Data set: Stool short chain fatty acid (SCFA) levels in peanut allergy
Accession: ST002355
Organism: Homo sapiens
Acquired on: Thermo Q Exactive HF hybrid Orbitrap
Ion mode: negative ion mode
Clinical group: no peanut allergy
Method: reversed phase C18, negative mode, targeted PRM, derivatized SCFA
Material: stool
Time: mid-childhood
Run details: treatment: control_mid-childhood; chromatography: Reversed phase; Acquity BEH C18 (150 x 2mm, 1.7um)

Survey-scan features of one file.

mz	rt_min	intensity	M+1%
229.0496	7.02	1.6e4	-
208.8369	7.02	1.4e4	-
298.1207	7.02	1.3e4	-
184.0622	7.02	5.5e4	-
205.9375	7.02	4.1e4	-
228.0887	7.02	4.0e4	-
170.0976	7.02	3.9e4	-
173.0826	7.02	3.7e4	-
241.0842	7.02	3.7e4	-
172.0276	7.02	3.4e4	-
297.1366	7.02	3.3e4	-
203.0934	7.02	3.3e4	-
275.0115	7.02	3.2e4	-
230.1045	7.02	3.1e4	-
150.0663	7.02	2.8e4	-
245.1303	7.02	2.5e4	-
169.0512	7.02	2.5e4	-
237.0893	7.02	2.5e4	-
271.0951	7.02	2.3e4	-
217.0834	7.02	2.0e4	-
298.1059	7.02	1.9e4	-
174.0414	7.02	1.9e4	-
210.0882	7.02	1.7e4	-
461.1772	7.02	1.7e4	-
285.1107	7.02	1.5e4	-
174.0246	7.02	1.4e4	-
204.9424	7.02	1.3e4	-
223.0732	7.02	1.2e4	-
192.0520	7.02	1.1e4	-
153.0772	7.02	1.1e4	-
235.8617	7.02	1.0e4	-
327.0848	7.03	5.8e4	-
182.9210	7.03	3.7e4	-
164.0569	7.03	3.3e4	-
354.0324	7.03	2.9e4	-
204.9343	7.03	2.8e4	-
162.0776	7.03	2.6e4	-
440.1136	7.03	1.9e4	-
176.9973	7.03	1.6e4	-
260.1175	7.03	1.6e4	-
188.1003	7.03	1.6e4	-
388.0115	7.03	1.4e4	-
199.0390	7.03	1.4e4	-
227.1048	7.03	1.3e4	-
166.0249	7.03	1.2e4	-
282.0995	7.03	5.6e4	-
482.1279	7.03	4.8e4	-
347.9980	7.03	4.3e4	-
250.0781	7.03	3.6e4	-
250.0716	7.03	3.3e4	-
305.0007	7.03	3.2e4	-
153.0517	7.03	2.6e4	-
311.0029	7.03	2.4e4	-
296.0889	7.03	2.1e4	-
331.0402	7.03	2.0e4	-
415.9856	7.03	2.0e4	-
159.9810	7.03	1.9e4	-
313.9903	7.03	1.8e4	-
341.9632	7.03	1.5e4	-
229.0986	7.03	1.4e4	-
310.9983	7.03	1.3e4	-
362.9412	7.03	1.3e4	-
294.8703	7.03	1.2e4	-
187.0728	7.03	1.2e4	-
313.0291	7.04	5.1e4	-
359.0349	7.04	3.6e4	-
317.0248	7.04	3.3e4	-
465.1895	7.04	3.0e4	-
480.1275	7.04	1.7e4	-
349.9951	7.04	1.7e4	-
339.9659	7.04	5.7e4	-
313.0008	7.04	2.8e4	-
169.0912	7.04	2.0e4	-
306.9968	7.04	2.0e4	-
234.7612	7.04	1.8e4	-
276.0337	7.04	1.7e4	-
176.0225	7.04	1.6e4	-
243.9468	7.04	1.6e4	-
302.1157	7.04	1.2e4	-
303.0004	7.04	1.2e4	-
158.0546	7.04	1.0e4	-
173.0462	7.05	6.0e4	-
151.0503	7.05	4.2e4	-
158.0463	7.05	4.0e4	-
203.0572	7.05	3.9e4	-
200.0574	7.05	3.6e4	-
177.0411	7.05	3.2e4	-
190.0616	7.05	2.9e4	-
248.0787	7.05	2.7e4	-
153.0296	7.05	2.5e4	-
199.0734	7.05	2.3e4	-
226.9944	7.05	2.3e4	-
183.0670	7.05	2.0e4	-
484.1233	7.05	2.0e4	-
422.1849	7.05	2.0e4	-
161.0114	7.05	1.8e4	-
291.8838	7.05	1.7e4	-
239.0785	7.05	1.7e4	-
202.0384	7.05	1.7e4	-
199.9208	7.05	1.7e4	-
282.1110	7.05	1.6e4	-
268.0953	7.05	1.5e4	-
322.0219	7.05	1.3e4	-
343.9062	7.05	1.3e4	-
186.0666	7.05	1.2e4	-
176.0458	7.05	5.0e4	-
176.0570	7.05	4.8e4	-
182.0564	7.05	4.7e4	-
201.0777	7.05	4.3e4	-
165.0409	7.05	3.5e4	-
217.0726	7.05	3.3e4	-
199.0620	7.05	3.3e4	-
219.0884	7.05	3.1e4	-
221.0675	7.05	3.0e4	-
235.0835	7.05	2.8e4	-
162.0300	7.05	2.8e4	-
255.1000	7.05	2.7e4	-
196.0624	7.05	2.6e4	-
189.0413	7.05	2.4e4	-
185.0462	7.05	2.4e4	-
159.0303	7.05	2.3e4	-
273.1107	7.05	2.1e4	-
245.0793	7.05	2.1e4	-
194.0678	7.05	2.0e4	-
246.0996	7.05	2.0e4	-
262.0947	7.05	1.9e4	-
156.0405	7.05	1.9e4	-
237.0992	7.05	1.9e4	-
211.0916	7.05	1.6e4	-
155.0354	7.05	1.6e4	-
184.0277	7.05	1.6e4	-
458.1615	7.05	1.4e4	-
286.1059	7.05	1.4e4	-
154.9415	7.05	1.4e4	-
165.0661	7.05	1.3e4	-
251.1487	7.05	1.1e4	-
259.0011	7.06	3.0e4	-
464.1959	7.06	1.7e4	-
334.8808	7.06	1.6e4	-
202.9286	7.06	1.4e4	-
237.8878	7.06	1.4e4	-
161.8490	7.06	1.2e4	-
307.8906	7.06	1.2e4	-
189.8701	7.06	1.2e4	-
166.9425	7.06	1.1e4	-
235.9900	7.06	1.0e4	-
172.9405	7.06	1.8e4	-
153.9323	7.06	1.4e4	-
201.0887	7.06	1.3e4	-
172.0509	7.06	3.3e4	-
207.0646	7.06	2.2e4	-
218.1044	7.06	2.0e4	-
267.1001	7.06	1.8e4	-
250.0944	7.06	1.7e4	-
197.9627	7.06	1.6e4	-
352.9955	7.06	1.6e4	-
194.0929	7.06	1.5e4	-
180.9887	7.06	1.2e4	-
269.1157	7.06	1.1e4	-
182.9210	7.07	3.9e4	-
304.9636	7.07	1.8e4	-
172.8671	7.07	1.7e4	-
335.8912	7.07	1.3e4	-
374.9069	7.07	1.2e4	-
166.9071	7.07	1.2e4	-
276.0602	7.07	2.3e4	-
361.8725	7.07	1.4e4	-
211.8304	7.07	1.3e4	-
271.0686	7.08	4.1e4	-
250.1448	7.08	1.6e4	-
302.8992	7.08	1.4e4	-
306.9613	7.08	1.1e4	-
293.8850	7.08	1.1e4	-
420.9833	7.08	1.0e4	-
191.1071	7.08	1.0e4	-
223.8997	7.08	1.0e4	-
157.0510	7.08	5.1e4	-
244.9853	7.08	3.7e4	-
163.9405	7.08	2.0e4	-
219.8622	7.08	1.3e4	-
269.1508	7.08	1.1e4	-
196.9214	7.08	1.0e4	-
192.0773	7.09	4.7e4	-
173.0462	7.09	4.2e4	-
232.0838	7.09	3.0e4	-
173.0825	7.09	1.6e4	-
229.0495	7.09	1.4e4	-
331.9326	7.09	1.3e4	-
332.9379	7.09	1.3e4	-
189.9232	7.09	1.2e4	-
231.0884	7.09	1.2e4	-
194.0453	7.09	1.2e4	-
275.0901	7.09	1.1e4	-
223.0834	7.09	3.5e4	-
155.0565	7.09	1.1e4	-
239.1049	7.10	1.1e4	-
192.9888	7.10	1.1e4	-
339.9119	7.10	1.0e4	-
163.8965	7.10	3.2e4	-
209.9264	7.10	1.3e4	-
277.8768	7.10	1.1e4	-
213.1599	7.11	4.5e4	-
234.7612	7.11	1.3e4	-
194.9881	7.11	1.1e4	-
265.8510	7.11	2.9e4	-
203.8439	7.11	2.7e4	-
208.1263	7.11	2.1e4	-
230.7660	7.11	1.5e4	-
250.8875	7.11	1.1e4	-
179.9356	7.12	3.4e4	-
316.0939	7.12	4.7e4	19
343.9062	7.12	1.0e4	-
162.8926	7.13	2.0e4	-
191.9312	7.13	1.7e4	-
189.9230	7.13	1.1e4	-
195.0519	7.13	1.1e4	-
158.0351	7.14	1.9e4	-
247.0948	7.14	1.3e4	-
202.0385	7.14	1.2e4	-
256.0840	7.14	1.2e4	-
212.0672	7.14	1.1e4	-
289.1056	7.14	1.1e4	-
184.0277	7.14	1.0e4	-
260.0790	7.14	1.0e4	-
152.0820	7.14	1.0e4	-
239.0784	7.14	1.0e4	-
213.0553	7.15	1.8e4	-
159.0304	7.15	1.8e4	-
170.8325	7.15	1.6e4	-
236.0787	7.15	1.5e4	-
156.0405	7.15	1.0e4	-
173.0827	7.16	3.0e4	-
229.8740	7.16	1.3e4	-
194.0678	7.16	1.3e4	-
245.0791	7.16	1.2e4	-
283.0950	7.16	1.1e4	-
274.0948	7.16	1.0e4	-
309.8566	7.16	1.0e4	-
420.8415	7.16	1.1e4	-
168.8354	7.17	1.0e4	-
252.9163	7.19	1.5e4	-
194.9238	7.19	5.7e4	-
205.9372	7.19	3.1e4	-
174.9961	7.19	1.2e4	-
204.9367	7.19	1.0e4	-
242.0682	7.19	9.9e3	-
287.0446	7.20	1.1e4	-
186.0667	7.20	1.1e4	-
173.0827	7.20	2.4e4	-
215.0935	7.20	1.2e4	-
257.0792	7.20	1.0e4	-
319.0798	7.21	2.2e4	-
442.1484	7.21	1.8e4	-
229.0729	7.22	1.3e4	-
372.9015	7.23	1.1e4	-
183.0517	7.23	1.1e4	-
208.0835	7.24	1.1e4	-
171.8300	7.26	1.6e4	-
349.9376	7.26	1.4e4	-
174.9142	7.26	1.3e4	-
184.0277	7.26	1.0e4	-
235.8617	7.26	1.0e4	-
261.1106	7.27	1.0e4	-
322.8869	7.27	1.1e4	-
253.9551	7.28	1.1e4	-
174.9965	7.29	1.2e4	-
259.8162	7.31	2.8e4	-
267.8481	7.31	2.2e4	-
234.7613	7.31	1.1e4	-
404.0850	7.31	1.0e4	-
439.0569	7.31	9.9e3	-
410.0801	7.32	1.2e4	-
173.0827	7.32	2.9e4	-
180.0407	7.32	2.7e4	-
205.9372	7.32	2.6e4	-
379.0631	7.32	2.1e4	-
213.0778	7.32	1.8e4	-
387.0950	7.32	1.7e4	-
285.1107	7.32	1.6e4	-
194.0678	7.32	1.5e4	-
227.0683	7.32	1.3e4	-
212.0574	7.32	1.3e4	-
174.0414	7.32	1.2e4	-
183.0517	7.32	1.2e4	-
163.0505	7.32	1.2e4	-
247.0948	7.32	1.2e4	-
342.0866	7.32	1.2e4	-
215.0682	7.32	1.1e4	-
312.1216	7.32	1.1e4	-
270.1110	7.32	1.0e4	-
325.0944	7.33	1.1e4	-
409.0768	7.33	6.0e4	-
378.0694	7.33	1.2e4	-
265.9107	7.34	2.0e4	-
182.9210	7.35	2.2e4	-
193.0500	7.36	1.0e4	-
173.0827	7.37	2.2e4	-
189.9225	7.37	1.3e4	-
245.0791	7.37	1.1e4	-
161.0115	7.37	1.0e4	-
174.9962	7.42	1.2e4	-
310.1571	7.43	1.0e4	-
302.0551	7.43	5.6e4	14
179.0455	7.43	1.1e4	-
329.0741	7.44	1.9e4	-
216.9091	7.44	1.1e4	-
302.0396	7.44	1.0e4	-
334.0659	7.44	1.7e4	-
298.0180	7.45	1.8e4	-
296.0209	7.46	5.1e4	-
300.0740	7.46	3.7e4	-
205.9372	7.46	3.1e4	-
420.2145	7.46	1.7e4	-
246.0284	7.46	1.1e4	-
223.0735	7.47	1.2e4	-
229.0729	7.47	1.1e4	-
261.0416	7.47	1.0e4	-
182.9210	7.48	2.1e4	-
219.8451	7.48	1.2e4	-
223.9016	7.48	1.1e4	-
163.0505	7.49	1.1e4	-
332.1213	7.50	1.1e4	-
284.9248	7.51	1.0e4	-
171.8312	7.51	2.9e4	-
174.9965	7.52	1.2e4	-
240.0889	7.54	2.0e4	-
202.0385	7.54	1.3e4	-
274.0948	7.54	1.3e4	-
194.0678	7.54	1.2e4	-
268.0954	7.54	1.1e4	-
257.0792	7.54	1.1e4	-
222.0994	7.54	1.1e4	-
245.0791	7.54	1.1e4	-
298.1059	7.54	1.1e4	-
270.0999	7.54	1.0e4	-
155.8647	7.57	1.0e4	-
321.1920	7.57	2.1e4	-
205.9373	7.59	2.4e4	-
239.0784	7.59	1.1e4	-
289.1056	7.59	1.2e4	-
178.0250	7.60	2.3e4	-
210.0516	7.61	4.2e4	17
206.9751	7.61	1.0e4	-
174.9963	7.63	1.2e4	-
277.1055	7.64	1.0e4	-
179.0342	7.65	1.5e4	-
286.0835	7.66	1.7e4	-
364.1882	7.68	1.3e4	-
203.0570	7.70	3.3e4	-
217.0727	7.70	3.1e4	-
218.0680	7.70	3.1e4	-
241.0842	7.70	3.0e4	-
176.0570	7.70	2.9e4	-
151.0503	7.70	2.9e4	-
199.0620	7.70	2.7e4	-
205.9372	7.70	2.6e4	-
190.0616	7.70	2.6e4	-
181.0726	7.70	2.5e4	-
217.0840	7.70	2.4e4	-
211.0734	7.70	2.3e4	-
244.0839	7.70	2.3e4	-
158.0351	7.70	2.3e4	-
230.1045	7.70	2.3e4	-
240.0890	7.70	2.3e4	-
165.0410	7.70	2.2e4	-
230.0682	7.70	2.2e4	-
226.0732	7.70	2.2e4	-
282.1110	7.70	1.8e4	-
211.0834	7.70	1.8e4	-
258.0997	7.70	1.8e4	-
155.0354	7.70	1.7e4	-
248.0789	7.70	1.7e4	-
185.0463	7.70	1.7e4	-
194.0677	7.70	1.4e4	-
163.0505	7.70	1.3e4	-
229.0729	7.70	1.3e4	-
186.0667	7.70	1.3e4	-
226.0835	7.70	1.3e4	-
184.0277	7.70	1.2e4	-
256.0952	7.70	1.2e4	-
270.1111	7.70	1.2e4	-
245.0790	7.70	1.2e4	-
260.0790	7.70	1.1e4	-
242.0682	7.70	1.1e4	-
289.1057	7.70	1.1e4	-
174.0415	7.70	1.1e4	-
300.1216	7.70	1.1e4	-
204.0774	7.70	1.1e4	-
161.0115	7.70	1.0e4	-
189.0889	7.70	1.0e4	-
283.0950	7.70	1.0e4	-
206.0567	7.70	1.0e4	-
214.0731	7.70	5.5e4	-
201.0777	7.70	4.3e4	-
160.0620	7.70	4.2e4	-
232.0838	7.70	4.0e4	-
204.0887	7.70	4.0e4	-
220.0837	7.70	3.6e4	-
174.0666	7.70	3.5e4	-
173.0826	7.70	3.3e4	-
